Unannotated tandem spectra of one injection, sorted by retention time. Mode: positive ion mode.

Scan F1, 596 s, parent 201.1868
strong (>30%): 201.1831
medium (5-30%): 198.0839 184.1753 183.1746 181.9807 177.0982 173.0482 164.9944 163.1519 160.9523 158.9592 156.0864 143.9975 139.1152 105.9445 103.0771 101.9489 93.0670

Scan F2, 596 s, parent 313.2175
strong (>30%): 313.2130
medium (5-30%): 311.2582 308.1323 292.1666 291.6803 289.2856 283.1679 266.1446 246.1489 243.1730 239.1300 201.1798 184.1078 176.9340 169.0943 158.9889 149.0514 129.0668

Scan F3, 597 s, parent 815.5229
strong (>30%): 813.6760 185.0731 184.0723
medium (5-30%): 811.1764 703.8052 684.3069 637.2040 622.0335 502.7763 490.1433 441.1640 403.0978 342.9797 273.1248 268.2103 210.9438 187.1446 164.0014

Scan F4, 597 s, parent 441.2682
strong (>30%): 441.2623
medium (5-30%): 438.2573 418.1798 404.8776 397.1462 390.7472 371.1638 338.2525 329.2505 328.1284 323.2332 322.1574 292.0882 282.8631 280.0019 276.1589 228.9951 136.0594

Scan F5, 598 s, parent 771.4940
strong (>30%): 771.4859
medium (5-30%): 769.3484 768.2617 690.2282 689.4390 662.3495 658.3553 644.7868 509.2495 500.4494 389.6504 364.9367 345.0910 229.2211 216.0908 159.1143 136.9337 104.1027

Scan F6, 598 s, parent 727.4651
strong (>30%): 727.4594
medium (5-30%): 705.0990 651.2766 625.7813 614.3684 539.6638 507.1364 492.0041 468.9723 394.1535 390.3264 385.1731 259.1233 257.9425 257.1409 247.0113 202.0812 155.0809

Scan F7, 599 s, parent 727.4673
strong (>30%): 727.4588
medium (5-30%): 725.3931 698.9245 684.9785 654.3887 643.9130 641.3530 602.0300 589.5471 576.4899 563.7361 521.8021 512.0513 424.1469 422.9796 371.2559 337.9927 226.0294

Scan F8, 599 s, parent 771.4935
strong (>30%): 771.4837
medium (5-30%): 678.4469 643.9988 380.9623 327.2387 243.9400
weak (<5%): 727.4899 686.3803 652.3386 625.0150 622.0184 507.2888 421.2092 377.1344 314.0609 277.9908 266.9438 184.0753

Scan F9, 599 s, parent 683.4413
strong (>30%): 683.4313
medium (5-30%): 625.2936 622.0134 595.5579 577.2452 548.3626 521.1159 495.5642 445.4798 409.8746 365.1300 341.3121 316.3504 268.9505 213.1055 180.9511
weak (<5%): 347.1608 279.0504

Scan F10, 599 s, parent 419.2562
strong (>30%): 419.2526
medium (5-30%): 416.7405 390.2321 380.2559 379.4569 375.6672 351.8786 333.9728 312.0959 289.0351 260.1238 249.2120 247.9099 247.2523 240.0979 229.0584 215.0798 204.8832

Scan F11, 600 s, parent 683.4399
strong (>30%): 683.4327
medium (5-30%): 680.9946 644.0001 494.2404 365.1340 341.2238 301.1422
weak (<5%): 583.4154 563.2071 477.2925 422.5050 410.1849 297.1610 275.1347 215.0869 208.9339 192.1103 107.9697

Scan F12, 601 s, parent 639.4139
strong (>30%): 639.4087
medium (5-30%): 637.0333 575.5110 535.3593 456.4681 410.2656 341.2132 337.0959 327.2259 323.1976 229.9117 228.9230 213.0678 207.1370 199.0924 188.0605 156.0764 112.0736

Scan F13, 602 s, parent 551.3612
strong (>30%): 551.3556
medium (5-30%): 548.3488 542.7565 493.2765 491.7351 399.2075 394.2051 327.2238 293.3311 289.2281 287.1470 274.1453 242.9248 217.1571 156.0739 119.0864 116.0695 107.0927

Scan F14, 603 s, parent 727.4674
strong (>30%): 727.4578
weak (<5%): 663.1951 649.3382 641.3553 520.2713 496.7257 474.8435 466.8244 465.2520 404.9058 327.2198 312.0784 271.0992 256.2641 194.0904 177.0478 97.1052 95.0880

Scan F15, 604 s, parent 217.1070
strong (>30%): 217.1042
medium (5-30%): 213.1172 213.0881 204.8918 199.9903 199.1469 191.0608 188.9212 182.0800 175.0436 174.9857 173.1137 146.0971 135.1140 134.9428 133.1066

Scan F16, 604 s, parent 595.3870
strong (>30%): 595.3804
medium (5-30%): 538.0887 440.7586 406.3528 328.2259 327.2265 271.1461 230.1109 214.1090
weak (<5%): 479.0594 471.9597 470.8232 340.9519 333.9110 243.2040 199.0964 148.9348 124.9334

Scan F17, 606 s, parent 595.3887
strong (>30%): 585.9129 568.8937 523.2870 485.8827 460.7342 347.1646 327.2303 315.1808 314.2161 303.1396 271.9977 262.1117 243.1154 218.0760 194.9703 187.0139 170.0921 160.0962

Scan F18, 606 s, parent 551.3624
strong (>30%): 549.6590 493.9662 493.2852 482.2969 467.2439 466.2569 465.2467 442.9422 343.2193 341.2165 303.1361 287.1334 271.1548 264.9738 225.9277 156.9653 141.0537 130.0952

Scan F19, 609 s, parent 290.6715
strong (>30%): 288.1019 282.1561 281.7390 255.0102 240.9805 240.1314 239.8881 228.9710 210.9667 204.0322 184.0720 181.0448 180.9583 167.0456 143.0960 136.9266 135.9201 131.0025

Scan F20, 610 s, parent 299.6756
strong (>30%): 299.6718 291.1691 282.1597 282.0036 281.7936 273.1554 254.1435 184.0721 180.9538 167.0431 162.9463 162.0321 152.1629 149.0100 124.9985 112.9927 111.1212 104.1050

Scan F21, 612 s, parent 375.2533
strong (>30%): 375.2494
medium (5-30%): 373.2412 371.1794 358.0467 347.9958 341.1321 335.1924 332.6577 332.1316 292.9223 235.9683 225.0253 224.0084 221.9223 212.9952 212.9575 168.0892 137.0456

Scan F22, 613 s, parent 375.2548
strong (>30%): 375.2497
medium (5-30%): 373.2452 359.2038 347.9180 345.1579 345.1062 333.2061 329.9482 328.9440 318.6593 313.2094 305.1146 299.2301 265.9110 245.0761 230.9843 182.0076 174.1050

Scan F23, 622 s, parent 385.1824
strong (>30%): 361.0310 343.2245 342.2541 327.2292 325.2091
medium (5-30%): 383.3151 351.2108 344.2156 343.9387 339.2453 334.2021 311.1194 310.0042 272.9341 227.1079 225.9786 159.1101 135.0030

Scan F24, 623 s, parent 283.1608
strong (>30%): 283.1579 281.0487 265.1408 257.1857 241.2743 225.0910 223.9846 223.1365 217.1014 213.0039 211.1115 196.9679 187.1446 177.1591 168.8641 159.1194 123.1148 107.0824

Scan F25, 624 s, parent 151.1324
strong (>30%): 151.1303 135.1038 134.0956
medium (5-30%): 136.1058 120.0806

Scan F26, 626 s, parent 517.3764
strong (>30%): 517.3726
medium (5-30%): 514.2654 483.8020 483.3162 479.3195 477.5234 449.4333 419.1780 412.1546 403.8456 376.2117 368.7144 345.1617 325.2153 255.1505 191.9974 187.1447 173.0379

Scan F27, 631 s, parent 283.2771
strong (>30%): 241.2692 240.2682
medium (5-30%): 268.3048 265.2428 263.1596 259.0818 257.9331 257.1730 247.2399 245.0636 235.0246 225.1328 223.2465 199.1048 173.0064 161.0583 153.1244 97.0680

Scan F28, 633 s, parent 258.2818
strong (>30%): 258.2787 181.1119
medium (5-30%): 256.2642 240.9499 237.9381 237.0854 235.2016 228.1048 218.9881 217.1396 204.9261 199.0571 196.9708 185.0948 146.1019 145.1221 109.0997

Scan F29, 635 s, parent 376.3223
strong (>30%): 369.9191 358.0731 349.0436 338.1759 330.7041 312.9124 306.0086 294.8842 274.8807 259.1043 254.9184 237.2234 225.8830 198.9392 194.1155 192.9610 185.0761 109.1018

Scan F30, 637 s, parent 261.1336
strong (>30%): 261.1308
medium (5-30%): 259.2820 249.1180 235.1162 233.1277 232.9941 221.0102 195.0400 178.9970 177.0003 176.8891 175.0174 174.9885 169.9833 164.0984 158.9213 101.9475 97.0994

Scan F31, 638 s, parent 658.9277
strong (>30%): 658.9216 656.3306 617.1834 616.1710
medium (5-30%): 655.9023 655.4233 639.9756 639.2761 630.2658 613.9500 478.8987 351.2520 341.2132 328.9477 327.2314 304.0831 233.2250 166.0853

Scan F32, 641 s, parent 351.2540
strong (>30%): 351.2524
medium (5-30%): 349.4006 349.1740 343.0978 333.2896 330.0168 313.2159 309.1813 295.1986 285.9444 281.8969 267.1001 237.0027 214.8640 190.0307 179.1487 173.0221 102.9284

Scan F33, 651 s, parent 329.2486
strong (>30%): 329.2440 327.2291
medium (5-30%): 289.2654 288.1056 287.3111 286.3120 286.2742 276.2054 271.8896 262.9272 255.9203 250.0454 231.1234 229.1851
weak (<5%): 285.9040 101.9012

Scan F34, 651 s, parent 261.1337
strong (>30%): 261.1298
medium (5-30%): 259.2819 241.0858 239.9469 236.9261 226.9340 222.1952 219.0941 203.1357 203.0671 195.0733 195.0361 194.0600 168.0582 167.0690 163.1488 162.9785 160.9952

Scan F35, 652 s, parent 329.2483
strong (>30%): 329.2444 327.2261
medium (5-30%): 309.2233 299.0854 288.3185 286.3077 266.9277 265.1327 249.9919 228.0657 225.9218 211.9306 184.0808 161.0584 144.9232 139.0166 118.0852 97.0955

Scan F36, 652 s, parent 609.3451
strong (>30%): 609.3387
medium (5-30%): 607.4529 606.4821 567.1012 466.3245 426.2072 415.1700 409.1902 376.3274 368.8366 329.2441 312.8525 286.2440 277.9380 263.0402 197.0881 173.0745 144.0799

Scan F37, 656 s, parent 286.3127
strong (>30%): 286.3096
medium (5-30%): 249.8880 231.1627 226.1791 224.1544 221.2528 215.1762 213.0720 204.0381 191.1847 185.1354 177.1671 175.1069 160.0874 151.1655 150.1297 139.1105 107.0856

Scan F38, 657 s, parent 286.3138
strong (>30%): 286.3108
weak (<5%): 277.9977 229.2092 219.9257 190.1652 179.0049 173.1347 161.1317 156.0964 151.1117 147.1165 144.0907 142.0744 131.0869 123.9610 123.1161 121.1016 119.0799

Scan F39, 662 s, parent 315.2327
strong (>30%): 315.2282
medium (5-30%): 313.2068 293.9041 276.1194 275.1909 271.1058 269.3000 246.0834 238.9184 212.0320 201.0162 192.8421 181.1307 180.0502 156.9130 154.9472 143.0200 136.9384

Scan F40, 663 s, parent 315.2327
strong (>30%): 315.2281
medium (5-30%): 313.3808 303.9164 292.9701 291.3237 284.2240 275.0061 273.1108 270.9093 258.2753 257.1124 252.1267 239.9162 228.0627 224.0919 186.1306 140.9593 128.8928

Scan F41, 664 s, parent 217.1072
strong (>30%): 217.1045
medium (5-30%): 203.1437 196.0195 193.0080 192.1215 187.9951 187.1175 183.1505 177.1141 174.1234 161.1317 158.9238 151.0970 139.0026 131.0004 130.9320

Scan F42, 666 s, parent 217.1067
strong (>30%): 217.1042
medium (5-30%): 206.1214 193.0217 189.0169 175.0963 175.0252 174.9884 166.0416 164.0703 162.0981 149.0101 143.0700 117.9316
weak (<5%): 155.9671

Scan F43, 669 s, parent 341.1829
strong (>30%): 341.1786
medium (5-30%): 339.3443 303.2397 294.9661 285.2246 280.8419 269.0812 245.0839 240.0641 223.0617 213.1811 207.0654 205.0518 183.0278 179.0336 167.0432 130.0633 103.0556

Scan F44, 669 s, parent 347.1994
strong (>30%): 347.1952
medium (5-30%): 345.2391 345.1615 341.1799 333.3004 333.0788 309.2165 307.2143 305.2323 304.2252 303.2090 284.2037 262.9337 260.0662 227.0599 213.1579 196.9177 195.0399

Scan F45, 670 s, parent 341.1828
strong (>30%): 341.1782
medium (5-30%): 335.9069 299.0923 267.2204 241.0734 213.0940 207.0282 205.0571 201.0287 183.0319 178.9942 177.0399 173.1294 165.0557 165.0211 163.0751 151.0064 136.1152

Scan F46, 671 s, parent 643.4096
strong (>30%): 391.0425 341.1758
medium (5-30%): 641.4008 587.7354 556.0137 525.1125 409.1780 366.1850 348.2631 345.1837 342.1763 326.1704 315.1977 286.0655 281.2423 250.1208 221.8511 188.1069

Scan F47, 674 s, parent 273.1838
strong (>30%): 273.1798
medium (5-30%): 267.1570 257.1858 247.2274 239.0815 231.2230 230.2168 229.2137 212.2067 182.1042 168.1004 158.0969 150.0835 143.0819 137.1341 131.1006 117.0860 103.0718

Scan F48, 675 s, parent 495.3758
strong (>30%): 495.3694 380.2982 371.8005 371.2947 303.1846 285.1712 275.2052 267.1659
medium (5-30%): 493.3185 380.8045 371.3474 362.2927 321.1937 304.1864 285.2079 275.7036 257.1991 229.2162

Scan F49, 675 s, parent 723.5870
strong (>30%): 374.3026 303.1863 285.1711
medium (5-30%): 674.3532 670.3282 635.3719 606.1881 601.4055 525.1857 513.3804 495.3738 475.3122 384.7673 375.3027 304.1851 286.1756 267.2074 267.1619

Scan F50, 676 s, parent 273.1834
strong (>30%): 271.2048 230.2189 229.2144
medium (5-30%): 271.3189 271.1026 249.2373 248.2272 243.2134 241.0766 238.1777 231.2247 180.9807 168.9909 161.0761 160.9725 159.0467 136.0015 103.0738

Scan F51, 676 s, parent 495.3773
strong (>30%): 303.1840 285.1714 275.2002 267.1660
medium (5-30%): 454.2855 380.9328 380.7997 378.7636 371.2949 365.2108 362.4018 362.3185 322.1967 321.1937 282.0974 270.3364 269.1597 266.1971

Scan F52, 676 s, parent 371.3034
strong (>30%): 369.2971 369.2433 357.9978 353.2203 349.9961 340.9962 329.2446 328.2369 324.1573 312.2772 305.6780 285.1721 229.2243 208.0174 201.1263 145.9841 141.9954 106.0736

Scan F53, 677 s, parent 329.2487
strong (>30%): 329.2483
medium (5-30%): 327.2322 316.1631 305.7163 303.1852 292.1429 288.1732 286.3168 286.1801 285.1721 280.2320 280.2021 267.1632 250.9841 235.0918 223.1010 201.0840 173.0588

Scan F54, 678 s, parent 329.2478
strong (>30%): 329.2440
medium (5-30%): 327.2245 314.2092 304.1801 296.2185 295.7049 286.3147 266.2064 265.2429 246.0460 245.1010 240.2800 232.1017 226.1013 181.0530 159.1220 152.0673 148.8256

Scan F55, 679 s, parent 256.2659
strong (>30%): 256.2629
medium (5-30%): 244.8829 235.0551 230.9480 214.9165 208.1379 186.9324 183.9162 174.1155 170.9576 158.9563 158.9262 147.1140 118.9648 116.1060
weak (<5%): 168.9236 113.9630 108.0360

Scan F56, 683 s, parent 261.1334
strong (>30%): 259.3029 259.2787 259.2453 254.9565 249.0739 242.9217 241.1167 226.9580 219.1177 207.0426 203.1371 201.1008 189.9841 189.0170 178.9011 173.9501 162.9226 126.9726

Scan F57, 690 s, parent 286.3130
strong (>30%): 286.3096
medium (5-30%): 284.2944 269.2280 256.9465 253.1485 236.9078 235.1101 229.1550 217.8616 187.1474 171.1190 156.0939 147.1116 135.1187 131.0824 123.0852 110.0623 107.0845

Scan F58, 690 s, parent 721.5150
strong (>30%): 718.5652 708.4488 644.0038 629.8110 540.4783 521.9935 512.9077 460.6960 443.2525 422.8531 421.2831 370.9533 350.8828 332.0047 264.2423 260.0278 257.1635 184.0746

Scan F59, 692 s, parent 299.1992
strong (>30%): 299.1956
medium (5-30%): 297.2231 297.1716 279.1485 257.2510 229.0737 220.2175 203.0360 96.9211
weak (<5%): 265.1393 256.2325 255.2249 171.1373 139.1104 138.1452 135.1141 126.1083 109.0915

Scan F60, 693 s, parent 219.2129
strong (>30%): 217.1045
medium (5-30%): 219.2106 209.0866 206.1645 203.1693 196.0725 195.0706 192.0305 178.1752 167.0511 166.1007 165.0508 133.0332 131.0847 121.0999 119.0821 113.9652 109.1019

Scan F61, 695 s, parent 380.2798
strong (>30%): 329.1997 311.1885 293.1789
medium (5-30%): 378.2744 341.2204 335.2101 320.1317 317.2101 314.9470 313.2293 312.1909 294.1806 293.7950 254.0612 242.1438 227.9275 222.1418 193.1463

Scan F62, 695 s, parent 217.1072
strong (>30%): 217.1048
medium (5-30%): 215.1237 190.0828 189.1319 186.1251 185.0569 176.9685 156.0466 155.0389 137.9674 133.0378 116.0267
weak (<5%): 197.0099 158.9639

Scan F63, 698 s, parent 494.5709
strong (>30%): 494.5659
medium (5-30%): 463.7339 438.4056 430.9164 406.1565 387.7753 387.2112 378.9844 349.9440 348.8169 338.8974 335.1562 313.2012 311.1968 226.9491 220.0497 195.0066 135.0077

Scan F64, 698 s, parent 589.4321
strong (>30%): 589.4239
medium (5-30%): 506.3574 478.1846 426.8239 426.3223 396.0884 331.2401 321.9575 304.2584 299.6709 294.6860 290.0886 283.2116 236.9936 232.1564 212.8879 172.9489 128.9583

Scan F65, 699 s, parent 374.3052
strong (>30%): 374.3011 372.3653 180.8871
medium (5-30%): 372.1848 366.3070 358.0016 344.7883 336.3048 317.2434 314.1811 313.1871 312.1877 306.3499 303.9026 264.0160 254.9344 203.1749 166.0648

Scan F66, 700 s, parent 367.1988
strong (>30%): 367.1948
medium (5-30%): 365.1343 329.2433 327.2275 309.2289 198.0644 191.0352 179.0422 110.9787 97.9662
weak (<5%): 320.1994 311.1266 233.0548 195.1372 183.0670 165.0226 117.0726 91.0582

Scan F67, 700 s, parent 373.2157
strong (>30%): 358.0091 333.2533 330.2561 313.1729 312.2404 303.2299 290.9366 285.9511 266.9635 264.0094 201.1234 200.1565 171.1190 167.1153 161.1317 144.0883 127.9073 103.0051

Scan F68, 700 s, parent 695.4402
strong (>30%): 368.1975 367.1946
medium (5-30%): 693.3774 386.1996 371.2646 369.2356 369.2004 351.2149
weak (<5%): 691.4742 447.2503 389.1935 374.2158 365.1804 357.0081 305.1076 271.1059 193.0633 109.1018

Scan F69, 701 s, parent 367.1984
strong (>30%): 365.3084 365.1375 347.2574 329.2485 281.1767 259.1075 209.0475
medium (5-30%): 346.3271 341.7351 319.6831 257.0964 177.0584 170.0169 161.1431 130.0703 127.0085 118.0721 107.0865

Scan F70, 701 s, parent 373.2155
strong (>30%): 371.3788 371.1794 354.2945 347.7693 332.9444 329.2074 327.9881 318.9932 312.1910 310.9966 293.0347 270.9190 265.1197 264.2649 238.9276 179.0608 112.0231 97.1013

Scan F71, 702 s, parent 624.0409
strong (>30%): 622.0282
medium (5-30%): 540.0068 477.9919 475.9947
weak (<5%): 558.0203 541.0053 455.9879 415.9746 393.9687 353.9549 331.9545 291.9377

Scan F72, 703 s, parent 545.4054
strong (>30%): 545.3980
medium (5-30%): 543.0722 526.1985 505.2874 480.0444 471.3892 468.5073 452.1669 426.8195 352.9061 324.8922 323.1869 311.1826 293.1710 200.9541 184.0781 130.0612 49.9781

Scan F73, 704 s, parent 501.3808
strong (>30%): 501.3763
medium (5-30%): 499.2572 480.9038 470.4736 467.4439 461.3710 459.2912 411.2175 407.9069 389.8824 353.9911 344.8768 309.1778 298.8582 180.9539 173.0849 164.0856 98.9733

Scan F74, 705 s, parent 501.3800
strong (>30%): 501.3750
medium (5-30%): 499.3862 469.0976 450.2096 433.3363 426.8154 415.2672 411.9483 398.1584 381.8294 362.9247 340.9924 329.8866 303.8712 227.2129 187.1446 177.1617 133.0859

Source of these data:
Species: Fusobacterium periodonticum
Instrument: maXis
Preparation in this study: Biofilm ethyl acetate extraction, then acetonitrile/methanol; UHPLC Kinetex C18 with maXis qTOF, positive ESI, m/z 100-2000, data-dependent MS/MS.
Material: biofilm extract
Dataset: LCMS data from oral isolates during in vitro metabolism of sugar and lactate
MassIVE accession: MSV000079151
